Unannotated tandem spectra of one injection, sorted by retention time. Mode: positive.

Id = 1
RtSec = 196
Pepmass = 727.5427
# M/Z	Relative intensity
309.2097	101
323.2253	33
383.2501	51
443.2667	160
607.4985	65
667.5191	999
727.5400	118
END

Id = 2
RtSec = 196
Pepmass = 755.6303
# M/Z	Relative intensity
59.0625	61
329.2398	65
411.1831	7
411.2465	171
695.3547	13
695.4169	34
695.4332	9
695.4850	43
695.5135	84
755.6312	999
END

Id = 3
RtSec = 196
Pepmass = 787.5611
# M/Z	Relative intensity
184.0743	28
309.2104	89
383.2404	21
383.2586	24
401.2621	25
443.2686	488
443.3337	20
443.3567	23
475.3072	15
503.1900	10
503.2017	14
635.4756	25
635.5070	22
653.4869	32
653.5223	17
667.5117	67
668.5227	12
727.5449	226
787.5646	999
END

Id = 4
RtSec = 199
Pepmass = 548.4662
# M/Z	Relative intensity
119.0850	238
133.0644	52
251.2006	51
263.1277	85
279.2312	56
307.1178	33
397.2025	103
411.1805	54
488.2376	22
531.2727	999
531.4423	126
END

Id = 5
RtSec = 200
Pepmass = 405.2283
# M/Z	Relative intensity
59.0627	53
95.0463	14
147.1075	18
207.0354	21
314.2643	39
323.2316	541
331.1836	53
341.2343	40
345.2264	14
364.2501	76
387.3301	29
405.2278	999
END

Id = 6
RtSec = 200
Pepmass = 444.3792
# M/Z	Relative intensity
59.0625	328
185.1142	24
203.1264	10
310.2041	9
310.2339	9
323.2211	28
323.2342	13
324.2257	115
363.3196	20
384.2296	7
384.2523	66
384.2958	10
391.3683	7
395.3264	7
402.2684	7
409.3676	47
409.3979	23
427.2747	11
427.3596	14
427.3855	11
444.3799	999
END

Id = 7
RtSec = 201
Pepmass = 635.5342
# M/Z	Relative intensity
59.0627	115
301.1420	9
329.2431	16
337.2046	7
355.2139	53
474.1357	9
515.1302	7
541.0629	7
553.2666	8
575.1846	12
575.2455	10
575.2963	22
575.3420	7
575.4360	9
591.2623	10
599.4067	35
599.4482	10
617.4048	10
618.4476	8
618.4819	13
633.4772	8
633.5233	8
635.5363	999
END

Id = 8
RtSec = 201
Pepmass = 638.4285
# M/Z	Relative intensity
59.0613	120
165.0338	61
241.0642	33
338.0324	33
353.1873	142
354.1917	158
393.0910	44
525.2229	93
526.1879	34
526.2225	141
581.2512	68
581.2856	82
582.2360	70
582.2780	558
602.4410	31
621.3021	61
621.3455	45
621.5130	36
638.4269	999
END

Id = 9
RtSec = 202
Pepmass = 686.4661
# M/Z	Relative intensity
113.1330	29
149.0234	253
167.0353	65
205.0853	67
261.1470	25
279.1599	309
301.1404	27
391.2844	999
408.3079	69
END

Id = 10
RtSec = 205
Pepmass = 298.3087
# M/Z	Relative intensity
57.0727	9
60.0799	6
83.0928	8
87.0474	8
88.0727	30
98.9745	11
102.1244	6
136.9152	10
149.0216	90
149.1512	13
150.0264	129
151.0280	135
196.9170	12
206.0873	26
207.0724	12
207.0873	43
256.2653	74
256.9641	53
263.1984	9
263.2406	36
280.2193	9
281.1629	70
281.1804	48
281.2105	65
298.3083	999
END

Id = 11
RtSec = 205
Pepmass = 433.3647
# M/Z	Relative intensity
101.0589	21
119.0827	215
120.0878	122
133.0609	24
135.0771	36
136.0833	48
151.0736	51
281.1332	17
317.2508	18
335.1815	132
351.2468	58
415.3566	502
416.2209	773
433.3672	999
END

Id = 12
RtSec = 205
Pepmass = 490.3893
# M/Z	Relative intensity
83.0853	17
100.1118	385
111.0436	33
115.0753	15
123.0810	15
143.0711	17
160.9863	18
185.0827	35
261.0390	22
313.2747	278
369.9868	27
371.2449	13
432.3535	94
432.3708	36
455.3344	543
473.2931	30
473.3521	60
490.3835	999
END

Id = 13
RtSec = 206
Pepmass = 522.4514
# M/Z	Relative intensity
132.1363	215
135.0775	40
184.0705	105
189.1621	28
191.1772	25
233.1919	28
303.2352	36
311.2924	65
345.2763	34
363.3304	35
391.3519	36
393.3094	27
407.3185	125
445.3961	58
451.4001	117
462.1450	30
469.4089	220
487.3972	30
487.4169	162
487.4364	76
505.4218	999
END

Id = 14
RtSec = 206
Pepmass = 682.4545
# M/Z	Relative intensity
59.0614	79
119.0848	22
133.0636	12
237.1536	8
237.1649	8
297.1353	13
353.1820	36
397.2007	9
413.2476	12
531.2718	61
545.2385	18
581.2751	36
609.2783	19
622.3199	12
637.3440	400
665.3402	143
665.3858	13
665.5093	15
682.4506	999
END

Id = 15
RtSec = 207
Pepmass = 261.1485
# M/Z	Relative intensity
71.9539	48
98.9766	999
99.9788	392
110.0853	90
139.9998	483
141.0008	102
158.9942	216
159.0306	234
159.0450	108
160.0067	253
160.0281	72
160.0412	54
177.0016	76
201.0275	364
201.0526	121
201.0646	203
242.9721	89
243.2009	178
END

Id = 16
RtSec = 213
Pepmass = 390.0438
# M/Z	Relative intensity
69.0680	57
111.0394	36
128.9514	155
149.0241	194
188.0319	140
198.9864	48
223.1974	51
223.2090	153
329.9808	186
348.9888	191
349.0613	764
355.2883	535
355.3102	193
372.3116	132
373.1937	263
373.2163	329
373.2661	110
373.2940	198
373.3217	999
END

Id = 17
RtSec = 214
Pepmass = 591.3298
# M/Z	Relative intensity
59.0604	999
60.0667	192
119.0872	260
201.1103	270
410.8409	174
531.1279	527
531.2272	461
531.3425	219
531.3840	197
532.2809	856
533.3112	330
537.4586	265
573.4372	456
573.4892	570
574.4154	821
END

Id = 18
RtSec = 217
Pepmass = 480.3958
# M/Z	Relative intensity
88.1123	999
89.0604	35
89.1154	390
90.0897	23
90.1181	44
133.0840	43
167.9921	220
223.0632	26
239.1490	55
281.0511	25
338.2007	26
392.2922	28
414.2621	24
417.3739	37
420.2047	23
420.2419	22
444.3876	25
445.3686	98
462.2473	120
463.3991	735
END

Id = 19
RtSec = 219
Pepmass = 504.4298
# M/Z	Relative intensity
59.0622	37
149.0220	51
164.0815	21
165.0910	44
313.2771	33
327.2920	24
353.2112	22
391.2855	78
428.3661	999
444.2770	27
446.3768	524
469.3523	104
487.3593	27
504.4268	853
END

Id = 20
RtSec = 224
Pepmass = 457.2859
# M/Z	Relative intensity
173.0399	17
285.1680	18
305.2438	14
323.2260	698
337.2443	48
345.1593	52
397.2857	272
401.2259	170
416.2714	22
422.3742	28
440.3738	18
457.2866	999
END

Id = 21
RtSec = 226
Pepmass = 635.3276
# M/Z	Relative intensity
163.1161	12
215.1415	7
219.1760	35
223.0558	8
271.2112	9
279.1061	5
361.0967	19
411.0855	6
467.1409	35
523.2040	132
579.2632	182
635.3255	999
END

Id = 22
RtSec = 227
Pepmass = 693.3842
# M/Z	Relative intensity
59.0619	22
301.1412	46
302.1407	45
303.1479	31
413.2610	67
414.2715	148
415.2715	116
633.3139	13
633.4372	18
693.3756	999
END

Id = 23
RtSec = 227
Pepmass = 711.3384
# M/Z	Relative intensity
59.0613	48
59.0671	19
128.9507	14
184.0744	118
266.9741	209
321.2490	45
433.3403	78
433.3608	78
573.1713	119
583.0992	180
609.1653	61
651.1821	32
651.3388	63
651.3737	48
711.3454	999
END

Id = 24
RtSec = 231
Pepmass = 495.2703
# M/Z	Relative intensity
301.1391	40
413.2675	999
477.2379	22
495.2700	222
END

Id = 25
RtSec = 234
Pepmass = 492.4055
# M/Z	Relative intensity
101.1094	27
102.1280	999
149.0195	31
391.2812	48
492.4091	637
END

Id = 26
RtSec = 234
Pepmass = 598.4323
# M/Z	Relative intensity
263.2239	29
405.3735	999
429.3692	70
447.3717	25
470.3750	26
471.3888	68
499.4692	21
527.3842	44
527.4777	52
527.5074	30
545.3745	110
545.3982	62
545.4593	73
545.4910	148
563.3609	28
563.4035	23
563.5090	189
581.3987	69
581.4191	20
581.5064	182
598.4409	942
END

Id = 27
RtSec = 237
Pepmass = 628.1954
# M/Z	Relative intensity
207.0324	45
223.0625	226
241.0739	34
266.9993	146
281.0521	161
297.0819	73
341.0174	150
355.0704	804
371.1016	999
389.1112	24
429.0892	143
445.1193	297
593.1606	88
611.1700	67
628.1948	815
END

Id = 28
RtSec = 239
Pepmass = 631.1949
# M/Z	Relative intensity
223.0635	82
224.0642	62
225.0633	63
226.0623	37
268.0038	46
268.9968	57
281.0489	35
282.0513	63
283.0467	66
298.0829	40
342.0199	52
344.0150	52
355.0669	98
356.0691	193
357.0696	299
358.0695	236
371.1013	93
372.0993	286
373.0990	300
374.0997	353
431.0895	52
432.0861	76
446.1176	55
447.1176	66
448.1205	109
596.1620	90
614.1704	58
631.1944	999
END

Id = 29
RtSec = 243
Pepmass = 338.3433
# M/Z	Relative intensity
57.0687	12
59.0626	453
60.0651	74
60.0841	88
69.0694	12
81.0723	16
83.0870	14
85.1027	14
95.0875	12
97.0992	14
101.0581	12
111.1220	10
121.0998	21
125.1307	14
135.1154	24
149.0193	11
149.1373	19
240.2296	23
256.2575	40
279.0954	22
279.1617	34
280.0826	12
280.1028	49
303.3032	69
303.3203	15
321.2725	27
321.3133	121
338.3414	999
END

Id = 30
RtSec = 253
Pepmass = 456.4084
# M/Z	Relative intensity
88.1101	50
133.1034	54
137.1315	38
141.1308	43
179.1382	40
189.1619	48
238.9980	80
245.2273	178
253.2486	49
263.2361	185
281.2457	677
295.1925	49
299.2556	415
327.2424	67
327.2589	77
358.9579	54
389.3325	54
396.2917	42
403.3907	38
407.3540	113
414.2597	61
414.2777	78
415.2729	999
421.3443	46
421.3637	54
421.3934	70
439.3321	41
439.3782	783
END

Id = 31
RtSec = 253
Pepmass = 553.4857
# M/Z	Relative intensity
59.0621	34
59.0689	26
275.1131	28
321.0945	38
355.0857	32
385.2557	42
406.3768	34
419.1916	35
433.2397	44
433.2661	210
461.4921	73
471.3727	37
481.4525	37
489.4622	999
493.2414	63
493.2824	142
495.2271	95
499.4564	86
500.4594	38
517.4611	922
517.5055	29
518.3744	39
518.4678	159
518.4825	87
535.4634	538
535.5391	82
536.4739	66
553.4868	837
END

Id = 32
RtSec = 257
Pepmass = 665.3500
# M/Z	Relative intensity
59.0643	9
119.0857	113
133.0639	104
235.1453	40
237.1628	220
249.1239	9
279.1213	78
307.1169	40
369.2254	17
397.2136	9
411.1776	96
411.2046	20
413.1922	24
429.1979	69
441.1876	38
441.2151	12
531.2509	14
531.2739	17
531.3002	19
545.2474	71
603.4342	35
603.4490	18
605.2047	10
605.2810	18
605.4038	14
605.4379	12
620.2939	17
665.3501	999
END

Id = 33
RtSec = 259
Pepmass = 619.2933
# M/Z	Relative intensity
117.0092	19
339.2509	8
361.1553	14
417.2216	16
451.1154	6
533.2299	19
563.2346	28
589.2856	109
619.2966	999
END

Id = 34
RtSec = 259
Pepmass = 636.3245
# M/Z	Relative intensity
563.2316	23
589.2859	101
619.2963	999
636.3234	145
END

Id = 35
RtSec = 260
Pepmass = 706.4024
# M/Z	Relative intensity
88.1121	144
184.0742	16
279.1656	7
301.1343	7
316.1894	12
345.2588	6
413.2690	38
414.2783	5
414.3038	17
415.3066	12
427.2798	21
428.2835	21
428.2953	6
433.0764	5
617.3785	7
621.4271	33
644.2254	11
648.5100	7
671.5132	6
671.5474	11
689.4736	22
706.4020	999
END

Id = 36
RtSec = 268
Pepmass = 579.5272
# M/Z	Relative intensity
301.1414	999
543.4791	43
544.4821	47
561.4887	67
562.4909	166
END

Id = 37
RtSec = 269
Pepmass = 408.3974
# M/Z	Relative intensity
71.0871	38
113.1323	35
149.0230	999
167.0340	165
261.1492	39
279.1589	102
391.2847	561
408.3947	28
END

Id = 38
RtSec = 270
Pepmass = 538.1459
# M/Z	Relative intensity
147.0627	29
177.0672	39
207.0334	331
209.0145	53
221.0853	35
223.0649	999
281.0510	953
283.0521	60
297.0808	88
297.0952	64
299.0612	194
329.2312	21
341.0257	22
397.3760	47
480.2650	116
493.9388	52
503.1123	216
505.1039	40
521.1058	139
521.1225	260
521.1418	155
538.1415	901
END

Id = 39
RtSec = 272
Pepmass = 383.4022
# M/Z	Relative intensity
81.0724	27
163.1480	27
189.1311	25
229.1571	20
247.2389	33
301.1423	999
338.3442	55
365.3230	50
383.3991	304
END

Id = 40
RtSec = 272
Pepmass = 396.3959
# M/Z	Relative intensity
59.0631	999
321.3185	21
338.3423	119
396.3960	994
END

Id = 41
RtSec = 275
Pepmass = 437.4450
# M/Z	Relative intensity
88.1135	240
100.1089	324
113.1322	66
114.1332	53
117.0024	53
149.0227	391
150.0252	252
167.0304	96
168.0409	96
217.0472	49
261.0424	379
279.1576	80
377.1263	999
377.1844	128
377.2745	112
377.2993	342
378.1320	80
391.2885	114
392.2878	518
395.1503	49
396.3071	49
402.3356	66
419.3779	51
419.3940	242
420.1671	428
420.1938	51
420.3158	169
420.3442	118
END

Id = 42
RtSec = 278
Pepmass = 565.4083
# M/Z	Relative intensity
129.0532	33
147.0656	30
151.1471	16
175.1361	14
223.0509	19
267.2663	21
283.2046	20
285.1730	27
343.2316	18
361.2544	16
413.3292	339
427.3288	18
431.3375	350
431.3683	24
459.3315	21
505.1930	22
509.1831	27
509.2019	24
511.4418	19
529.4756	27
530.4397	17
547.3928	70
547.4352	28
547.4748	46
548.3348	15
548.3870	33
548.4785	40
565.4103	999
END

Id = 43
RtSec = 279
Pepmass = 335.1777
# M/Z	Relative intensity
57.0741	40
59.0617	19
107.0919	23
149.0220	128
159.0817	27
193.0381	57
197.1276	23
205.0378	16
213.1324	8
213.1633	8
215.1386	80
223.0512	137
224.0779	33
227.0838	16
243.1704	50
243.1866	25
256.1957	35
256.9689	17
269.1892	27
271.2041	113
271.2228	45
277.1284	18
279.1165	41
279.1253	41
281.1309	46
317.0273	10
335.1787	999
END

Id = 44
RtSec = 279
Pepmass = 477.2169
# M/Z	Relative intensity
159.0811	22
213.1648	29
215.1437	72
223.0516	107
243.1741	28
271.2047	137
279.1148	228
305.0349	117
335.1770	438
361.0976	308
417.1599	999
477.2194	78
END

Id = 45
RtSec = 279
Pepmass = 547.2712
# M/Z	Relative intensity
59.0616	95
74.0980	28
157.0871	49
210.1327	28
460.9728	56
547.2707	999
END

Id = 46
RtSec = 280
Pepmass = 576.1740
# M/Z	Relative intensity
88.1148	60
149.0250	58
279.2305	131
280.1650	54
281.1714	72
299.0196	78
331.1216	39
463.0432	72
463.0614	145
473.3119	38
479.0846	999
520.1054	908
523.4412	59
541.4441	20
541.4710	126
559.3367	46
559.4745	573
576.1746	945
END

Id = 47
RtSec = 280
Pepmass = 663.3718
# M/Z	Relative intensity
59.0636	33
184.0668	13
271.2042	8
401.9864	29
509.1773	22
551.3271	28
565.2483	57
602.1804	12
605.3057	59
605.3287	30
607.4112	12
621.2906	50
621.3169	176
622.3050	36
622.3376	24
663.3653	999
END

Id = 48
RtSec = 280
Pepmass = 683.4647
# M/Z	Relative intensity
454.1278	22
509.1826	20
510.1900	96
511.1907	119
566.2505	48
567.2532	129
621.3159	36
622.3110	180
623.3177	999
683.4589	357
END

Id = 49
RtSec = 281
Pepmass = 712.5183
# M/Z	Relative intensity
88.1131	314
89.1170	84
90.1234	26
241.1857	13
621.3097	153
621.3331	13
622.3270	67
643.2954	41
644.2856	59
644.3069	123
667.5582	28
694.3500	205
694.3914	24
695.3482	14
695.4152	28
695.4729	36
695.5131	64
712.5157	999
END

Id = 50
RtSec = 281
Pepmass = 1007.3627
# M/Z	Relative intensity
326.8745	9
385.3559	15
385.9670	10
386.3734	15
386.9701	15
387.1922	15
387.2075	34
479.0766	34
621.2983	26
621.3366	26
622.3200	33
638.3363	13
643.2877	69
643.3114	20
644.3258	27
695.4896	14
895.1963	63
895.2457	99
945.2380	72
947.2786	32
947.5067	8
951.2637	81
951.3102	269
963.2246	49
977.5334	16
1007.3597	999
END

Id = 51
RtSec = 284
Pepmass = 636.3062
# M/Z	Relative intensity
565.2670	54
619.2889	112
621.2949	221
621.3101	999
END

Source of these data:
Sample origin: Homo sapiens
Sample: material: serum; clinical group: fatty liver disease (NAFLD); treatment: subcutaneous leptin; time: baseline; method: positive mode QTOF
Study: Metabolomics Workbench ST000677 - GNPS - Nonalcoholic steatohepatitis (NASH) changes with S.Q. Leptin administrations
